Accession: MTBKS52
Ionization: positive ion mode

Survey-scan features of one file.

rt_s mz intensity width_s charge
976 581.572 5.7e1 5 -
976 506.457 3.6e1 6 -
976 570.589 3.5e1 7 -
976 713.661 2.1e1 4 -
976 702.850 2.0e1 8 -
976 393.289 1.6e1 4 -
976 516.449 1.5e1 5 -
976 545.472 1.4e1 4 -
976 569.569 4.2e1 5 -
977 534.492 6.0e1 13 -
977 633.140 5.8e1 3 -
977 482.456 4.0e1 13 -
977 694.684 3.2e1 5 -
977 341.256 2.3e1 5 -
977 635.138 2.1e1 3 -
977 565.536 6.1e1 9 -
977 675.643 3.3e1 4 -
977 384.336 1.8e1 4 -
977 436.369 1.6e1 6 -
977 102.092 1.3e1 4 -
978 565.541 5.9e1 19 -
978 612.615 5.4e1 11 -
978 563.520 4.5e1 18 -
978 572.508 4.3e1 3 -
978 542.550 4.2e1 18 -
978 570.460 2.1e1 4 -
978 802.519 1.3e1 4 -
978 575.524 4.8e1 23 -
978 617.567 3.8e1 4 -
978 661.621 3.5e1 5 -
978 702.681 3.4e1 8 -
978 434.318 2.6e1 5 -
978 505.458 1.2e1 4 -
979 591.547 5.1e1 6 -
979 656.601 4.5e1 7 1
979 494.461 3.7e1 5 -
979 684.629 3.3e1 6 -
979 143.066 2.5e1 17 -
979 782.551 2.4e1 6 -
979 466.418 2.2e1 5 -
979 736.750 1.8e1 4 -
979 638.637 6.6e1 3 -
979 690.689 4.5e1 6 -
979 704.684 4.2e1 8 -
979 696.646 2.3e1 4 -
979 472.477 1.5e1 6 -
980 662.653 7.0e1 3 -
980 614.558 5.2e1 10 -
980 532.474 3.8e1 4 -
980 606.286 2.5e1 4 -
980 504.451 2.2e1 8 -
980 452.405 1.2e1 6 -
980 676.659 7.0e1 16 -
980 526.518 6.1e1 3 -
980 146.980 4.1e1 74 -
980 509.474 2.2e1 6 -
980 695.596 1.6e1 6 -
981 642.581 5.0e1 19 -
981 265.961 4.5e1 22 -
981 654.600 3.5e1 4 -
981 938.563 3.5e1 3 -
981 566.895 2.8e1 8 -
981 687.634 2.1e1 6 -
981 186.146 1.5e1 8 -
981 689.646 3.7e1 9 -
981 427.312 2.0e1 3 -
981 802.800 1.4e1 5 -
982 609.599 5.2e1 17 -
982 581.569 5.0e1 3 -
982 586.522 4.4e1 8 -
982 265.956 4.2e1 4 -
982 647.627 3.9e1 12 -
982 141.960 2.9e1 3 -
982 673.622 2.7e1 6 -
982 575.402 2.0e1 3 -
982 555.433 1.6e1 4 -
982 579.553 6.5e1 24 -
982 553.537 5.0e1 6 -
982 631.573 4.4e1 6 -
982 686.647 3.2e1 4 -
982 102.086 1.5e1 7 -
983 631.585 5.1e1 18 -
983 555.563 3.7e1 5 -
983 139.983 3.0e1 8 -
983 732.738 2.0e1 3 -
983 664.661 6.8e1 23 -
983 674.649 5.2e1 9 -
983 520.476 5.1e1 15 -
983 532.479 4.6e1 3 -
983 598.624 3.3e1 4 -
983 702.846 2.4e1 5 -
984 678.679 5.6e1 6 -
984 553.545 5.3e1 17 -
984 496.477 4.6e1 8 -
984 537.516 4.3e1 3 -
984 506.464 4.2e1 4 -
984 441.341 4.1e1 4 -
984 659.609 3.4e1 5 -
984 523.496 2.8e1 5 -
984 413.261 2.7e1 3 -
984 881.618 2.5e1 5 -
984 708.739 2.2e1 5 -
984 355.275 2.0e1 5 -
984 621.607 5.9e1 16 -
984 605.573 5.6e1 9 -
984 494.452 3.4e1 3 -
984 718.696 3.0e1 10 -
984 677.662 3.0e1 3 -
984 671.606 2.6e1 8 -
985 635.611 5.0e1 4 -
985 591.552 4.8e1 12 -
985 690.679 4.8e1 6 -
985 546.493 4.1e1 3 -
985 535.503 3.5e1 6 -
985 584.593 3.5e1 7 -
985 715.693 1.8e1 7 -
985 526.526 6.0e1 11 -
985 569.578 5.2e1 10 -
985 633.594 5.0e1 9 -
985 498.493 4.2e1 11 -
985 549.505 3.9e1 3 -
985 705.671 3.1e1 4 -
985 338.343 2.8e1 3 -
985 655.596 2.3e1 8 -
985 399.305 2.3e1 6 -
986 560.510 5.4e1 10 -
986 600.538 4.9e1 19 -
986 603.554 4.5e1 4 -
986 601.539 3.8e1 7 -
986 706.706 3.6e1 6 -
986 643.578 3.4e1 7 -
986 523.506 2.4e1 6 -
986 514.514 2.3e1 6 -
986 602.551 6.9e1 8 -
986 447.905 1.8e1 8 -
986 429.307 1.4e1 3 -
987 567.561 4.8e1 7 -
987 623.623 4.8e1 5 -
987 570.595 4.6e1 2 -
987 480.452 3.2e1 3 -
987 468.462 2.3e1 5 -
987 519.458 2.0e1 6 -
987 766.725 1.7e1 3 -
987 107.965 9.8e0 5 -
987 607.587 5.8e1 5 -
987 484.471 2.8e1 4 -
987 401.931 2.2e1 13 -
987 466.421 2.0e1 8 -
987 794.554 1.9e1 4 -
988 525.507 4.3e1 3 -
988 706.697 3.1e1 6 -
988 469.924 2.6e1 12 -
988 685.638 2.3e1 4 -
988 472.482 1.4e1 9 -
988 185.111 1.0e1 4 -
988 520.485 4.9e1 2 -
988 793.560 4.2e1 4 -
988 682.612 3.2e1 5 -
988 544.472 3.1e1 7 -
988 634.853 2.8e1 4 -
989 616.565 6.8e1 6 -
989 648.633 6.7e1 4 -
989 603.546 4.5e1 9 -
989 539.529 3.9e1 6 -
989 643.569 2.9e1 4 -
989 756.734 1.9e1 4 -
989 751.519 1.6e1 5 -
989 588.542 6.3e1 9 -
989 749.517 3.4e1 5 -
989 103.956 3.3e1 30 -
989 702.846 2.9e1 3 -
989 115.085 2.8e1 8 -
989 742.706 2.4e1 3 -
989 726.670 1.9e1 5 -
990 656.603 5.1e1 8 -
990 749.529 5.0e1 3 -
990 698.654 3.1e1 3 -
990 313.233 2.5e1 7 -
990 653.675 2.2e1 4 -
990 752.681 2.0e1 5 -
990 540.543 6.8e1 4 -
990 397.323 6.2e1 6 -
990 595.583 5.9e1 9 -
990 680.679 4.9e1 5 -
990 716.692 3.1e1 13 -
990 498.901 2.9e1 4 -
990 480.445 2.8e1 6 -
990 694.720 2.7e1 4 -
990 570.475 2.4e1 4 -
990 422.356 1.3e1 5 -
991 534.496 5.1e1 5 -
991 686.645 4.3e1 11 -
991 659.608 3.5e1 3 -
991 661.627 3.4e1 3 -
991 492.443 2.2e1 4 -
991 421.316 1.7e1 5 -
991 705.512 4.5e1 6 -
991 508.480 3.7e1 4 -
991 598.533 3.7e1 4 -
991 555.555 3.4e1 7 -
991 482.461 3.4e1 3 -
991 521.464 2.6e1 4 -
991 407.318 2.3e1 8 -
991 1217.741 1.3e1 4 -
992 662.636 6.0e1 7 -
992 614.557 5.5e1 9 -
992 623.607 5.4e1 8 -
992 674.638 4.7e1 6 1
992 603.561 4.2e1 4 -
992 584.597 3.0e1 4 -
992 524.505 6.9e1 8 -
992 593.572 6.4e1 25 -
992 324.322 5.1e1 3 -
992 629.566 4.1e1 3 -
992 544.476 2.7e1 4 -
992 732.713 2.6e1 3 -
992 518.468 2.5e1 11 -
992 514.536 2.2e1 4 -
992 326.873 2.0e1 8 -
992 605.904 1.3e1 4 -
992 499.491 1.3e1 4 -
993 520.470 5.2e1 5 -
993 617.574 4.9e1 6 -
993 598.619 2.7e1 3 -
993 628.582 5.3e1 5 -
993 567.550 4.5e1 3 -
993 466.432 2.3e1 4 -
993 1215.723 2.3e1 6 -
993 740.692 1.9e1 6 -
994 588.535 6.7e1 15 -
994 574.525 5.8e1 6 -
994 581.573 5.5e1 4 -
994 560.509 4.9e1 11 -
994 506.457 2.9e1 4 -
994 511.491 2.6e1 12 -
994 500.510 2.0e1 5 -
994 139.988 1.8e1 4 -
994 595.590 5.1e1 3 -
994 656.604 3.8e1 5 -
994 705.682 2.7e1 5 -
994 497.476 2.0e1 5 -
994 519.468 1.8e1 4 -
994 513.513 1.7e1 4 -
995 265.961 5.6e1 9 -
995 589.544 4.4e1 6 -
995 537.513 3.1e1 4 -
995 470.464 2.3e1 8 -
995 422.349 1.5e1 4 -
995 630.577 6.8e1 7 -
995 413.273 5.4e1 4 -
995 635.615 4.2e1 8 -
995 539.525 3.9e1 4 -
995 542.560 2.8e1 4 -
995 702.846 2.6e1 8 -
995 492.451 2.3e1 5 -
995 476.414 1.7e1 5 -
995 685.617 1.7e1 4 -
995 471.329 1.6e1 7 -
996 610.611 6.3e1 3 -
996 621.597 5.8e1 11 -
996 575.517 3.5e1 8 -
996 680.684 3.4e1 3 -
996 670.619 3.3e1 7 -
996 498.891 3.3e1 9 -
996 115.087 3.0e1 5 -
996 544.469 2.8e1 8 -
996 528.540 2.6e1 6 -
996 482.455 2.0e1 3 -
996 102.093 1.2e1 3 -
996 773.822 1.1e1 5 -
996 674.645 5.3e1 3 -
996 551.525 4.3e1 9 -
996 556.564 4.1e1 6 -
996 498.495 3.6e1 5 -
996 665.648 3.6e1 9 -
996 469.914 3.3e1 11 -
996 661.630 3.3e1 5 -
996 143.066 2.7e1 3 -
996 701.643 2.6e1 6 -
997 430.915 6.8e1 7 -
997 574.520 6.2e1 23 -
997 641.578 3.5e1 3 -
997 937.572 2.5e1 7 -
997 703.677 2.2e1 5 -
997 707.508 1.8e1 4 -
997 102.125 1.0e1 4 -
997 644.591 6.9e1 6 -
997 605.575 5.6e1 4 -
997 265.958 4.8e1 2 -
997 690.680 4.6e1 16 1
997 659.609 4.0e1 8 -
997 645.608 3.9e1 5 -
997 601.532 3.7e1 10 -
997 615.552 3.5e1 8 -
997 523.503 2.5e1 3 -
997 725.686 1.3e1 4 -
997 502.428 1.3e1 5 -
997 491.424 1.2e1 8 -
998 616.560 6.6e1 14 -
998 716.680 3.5e1 4 -
998 129.986 2.6e1 14 -
998 673.612 2.5e1 4 -
998 399.306 2.0e1 4 -
998 534.487 5.0e1 15 -
998 682.644 4.3e1 4 -
998 642.588 4.2e1 5 -
998 570.589 3.2e1 3 -
998 611.632 3.0e1 4 -
998 484.478 2.6e1 3 -
999 535.491 4.1e1 12 -
999 115.083 3.8e1 8 -
999 496.483 3.7e1 4 -
999 657.610 3.1e1 4 -
999 353.297 2.7e1 3 -
999 802.777 2.4e1 6 -
1000 617.564 5.2e1 8 -
1000 581.569 4.9e1 6 -
1000 557.577 3.0e1 3 -
1000 673.641 2.8e1 10 -
1000 625.526 2.6e1 7 -
1000 656.595 4.4e1 5 -
1000 690.668 4.3e1 5 -
1000 583.598 4.1e1 3 -
1000 615.539 3.9e1 7 -
1000 584.593 3.0e1 3 -
1000 506.466 2.5e1 4 -
1000 401.936 2.3e1 5 -
1000 513.506 2.1e1 6 -
1000 756.702 1.2e1 5 -
1001 540.546 5.6e1 5 -
1001 645.596 4.3e1 8 -
1001 546.490 3.9e1 6 -
1001 569.573 3.7e1 5 -
1001 605.562 6.1e1 16 -
1001 619.582 5.5e1 20 -
1001 642.577 5.3e1 6 -
1001 583.588 4.2e1 7 -
1001 649.636 4.0e1 7 -
1001 643.590 2.6e1 3 -
1001 689.672 2.4e1 6 -
1001 686.413 1.4e1 3 -
1002 602.555 6.5e1 8 -
1002 676.657 5.8e1 10 -
1002 522.497 5.4e1 6 -
1002 526.525 5.2e1 10 -
1002 668.619 3.6e1 3 -
1002 496.473 3.5e1 3 -
1002 279.152 2.5e1 4 -
1002 543.454 1.9e1 6 -
1002 261.137 1.6e1 2 -
1002 499.490 1.4e1 5 -
1002 619.399 1.2e1 4 -
1002 688.659 4.5e1 8 -
1002 675.649 3.3e1 3 -
1002 443.332 2.8e1 13 -
1003 610.608 7.0e1 7 -
1003 607.589 6.0e1 11 -
1003 628.571 5.7e1 16 -
1003 783.564 4.9e1 3 -
1003 581.564 4.8e1 11 -
1003 577.532 4.6e1 4 -
1003 661.636 4.1e1 9 -
1003 586.526 3.6e1 5 -
1003 625.186 2.2e1 3 -
1003 186.147 1.9e1 10 -
1003 530.836 1.7e1 5 -
1003 637.635 4.8e1 12 -
1003 510.500 4.8e1 6 -
1003 553.527 4.2e1 4 -
1003 626.197 2.5e1 5 -
1003 744.718 1.9e1 6 -
1003 102.079 1.7e1 6 -
1003 462.839 1.7e1 8 -
1004 607.578 6.6e1 8 -
1004 540.536 5.7e1 6 -
1004 686.644 5.1e1 15 -
1004 567.561 4.9e1 6 -
1004 539.526 4.0e1 3 -
1004 520.478 3.9e1 9 -
1004 666.677 3.8e1 4 -
1004 556.573 3.8e1 9 -
1004 597.601 3.7e1 6 -
1004 537.518 3.7e1 4 -
1004 677.662 3.7e1 16 -
1004 355.278 2.2e1 3 -
1004 484.480 2.2e1 3 -
1004 683.624 1.9e1 5 -
1004 770.877 1.7e1 3 -
1004 313.228 1.7e1 3 -
1004 729.690 1.4e1 5 -
1004 630.588 6.1e1 11 -
1004 633.606 5.4e1 11 -
1004 603.540 4.5e1 5 -
1004 624.196 4.2e1 8 -
1004 566.885 3.6e1 7 -
1005 588.542 6.1e1 4 -
1005 362.926 4.4e1 5 -
1005 572.511 4.0e1 11 -
1005 634.855 3.7e1 6 -
1005 599.513 2.3e1 3 -
